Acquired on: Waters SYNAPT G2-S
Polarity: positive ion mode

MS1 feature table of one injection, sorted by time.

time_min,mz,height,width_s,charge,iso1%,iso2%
1.04,205.0032,6.8e2,41,-,-,-
1.04,220.1115,6.7e2,32,-,-,-
1.04,186.9674,6.5e2,12,-,-,-
1.04,126.9482,6.3e2,20,-,-,-
1.04,116.0700,6.0e2,20,-,-,-
1.04,144.9815,5.7e2,16,-,-,-
1.04,167.9735,5.5e2,25,-,-,-
1.04,100.9910,5.5e2,36,-,-,-
1.04,155.9727,4.9e2,15,-,-,-
1.04,139.9569,4.6e2,20,-,-,-
1.04,114.9474,4.3e2,28,-,-,-
1.04,180.1012,4.1e2,28,-,-,-
1.04,219.0138,3.4e2,33,-,-,-
1.04,144.9586,3.2e2,44,-,-,-
1.04,231.0841,3.1e2,23,-,-,-
1.10,133.9278,1.4e3,23,-,-,-
1.10,156.9744,8.1e2,40,-,-,-
1.10,143.0390,5.7e2,20,-,-,-
1.10,127.9794,3.6e2,63,-,-,-
1.10,135.9267,3.4e2,16,-,-,-
1.10,233.0687,2.7e2,25,-,-,-
1.18,156.0094,1.2e3,16,-,-,-
1.18,100.9323,7.9e2,60,-,-,-
1.18,239.9386,7.2e2,20,-,-,-
1.18,139.0083,6.0e2,16,-,-,-
1.18,112.9685,5.7e2,49,-,-,-
1.18,125.9859,5.6e2,20,-,-,-
1.18,185.8842,5.4e2,43,-,-,-
1.18,118.9430,4.8e2,28,-,-,-
1.18,293.8541,4.2e2,28,-,-,-
1.18,143.9592,3.7e2,20,-,-,-
1.18,199.0224,2.7e2,40,-,-,-
1.24,189.0433,9.4e2,28,-,-,-
1.24,218.8679,8.0e2,44,-,-,-
1.24,211.9429,7.2e2,32,-,-,-
1.24,174.9925,6.7e2,36,-,-,-
1.24,142.9612,4.9e2,56,-,-,-
1.24,207.9683,3.1e2,36,-,-,-
1.24,135.9456,2.1e2,36,-,-,-
1.31,130.9791,1.5e3,36,-,-,-
1.31,111.9684,8.3e2,71,-,-,-
1.31,160.9643,7.8e2,44,-,-,-
1.31,156.0233,7.5e2,25,-,-,-
1.31,289.9389,5.3e2,36,-,-,-
1.31,252.0105,4.6e2,33,-,-,-
1.31,114.9611,4.5e2,49,-,-,-
1.31,134.9423,4.4e2,36,-,-,-
1.31,288.9387,4.3e2,40,-,-,-
1.31,174.0087,4.0e2,32,-,-,-
1.31,158.9705,3.2e2,56,-,-,-
1.31,231.8984,2.9e2,40,-,-,-
1.31,113.0600,2.7e2,28,-,-,-
1.31,189.9359,2.4e2,51,-,-,-
1.31,105.9633,2.4e2,40,-,-,-
1.31,285.8804,2.2e2,36,-,-,-
1.31,258.8889,1.6e2,36,-,-,-
1.37,150.9145,1.1e3,60,-,-,-
1.37,116.9745,9.7e2,56,-,-,-
1.37,173.9304,7.0e2,56,-,-,-
1.37,219.9360,6.5e2,69,-,-,-
1.37,230.8901,3.6e2,48,-,-,-
1.37,115.9868,2.6e2,44,-,-,-
1.37,143.9812,2.3e2,20,-,-,-
1.37,202.8957,2.2e2,16,-,-,-
1.45,114.9672,8.0e2,56,-,-,-
1.45,192.9413,8.0e2,41,-,-,-
1.45,307.8608,7.0e2,53,-,-,-
1.45,305.9530,6.8e2,33,-,-,-
1.45,270.0216,6.8e2,33,-,-,-
1.45,189.9459,6.0e2,36,-,-,-
1.45,328.9679,4.9e2,36,-,-,-
1.45,251.9020,4.7e2,33,-,-,-
1.45,214.9160,4.2e2,44,-,-,-
1.45,142.9804,3.8e2,36,-,-,-
1.45,153.0079,3.4e2,56,-,-,-
1.45,234.9521,3.4e2,25,-,-,-
1.45,246.8639,3.3e2,33,-,-,-
1.45,229.1408,3.1e2,43,-,-,-
1.45,285.9470,2.5e2,20,-,-,-
1.45,348.0016,2.2e2,28,-,-,-
1.45,363.8624,1.5e2,36,-,-,-
1.51,229.8993,1.5e3,44,-,-,-
1.51,415.2538,1.5e3,43,-,-,-
1.51,432.2778,6.3e2,25,-,-,-
1.51,156.9623,6.3e2,41,-,-,-
1.51,138.9629,5.0e2,41,-,-,-
1.51,210.9656,3.9e2,20,-,-,-
1.51,185.9849,3.3e2,56,-,-,-
1.51,329.9869,3.1e2,20,-,-,-
1.51,250.9913,2.9e2,56,-,-,-
1.51,317.8544,2.8e2,36,-,-,-
1.51,211.9789,2.4e2,41,-,-,-
1.51,172.8625,2.4e2,28,-,-,-
1.51,357.8360,2.2e2,25,-,-,-
1.51,234.8642,2.0e2,35,-,-,-
1.51,339.9194,1.8e2,31,-,-,-
1.51,263.9018,1.7e2,20,-,-,-
1.51,217.8592,1.7e2,40,-,-,-
1.51,112.9786,1.2e2,31,-,-,-
1.57,193.9305,5.9e2,33,-,-,-
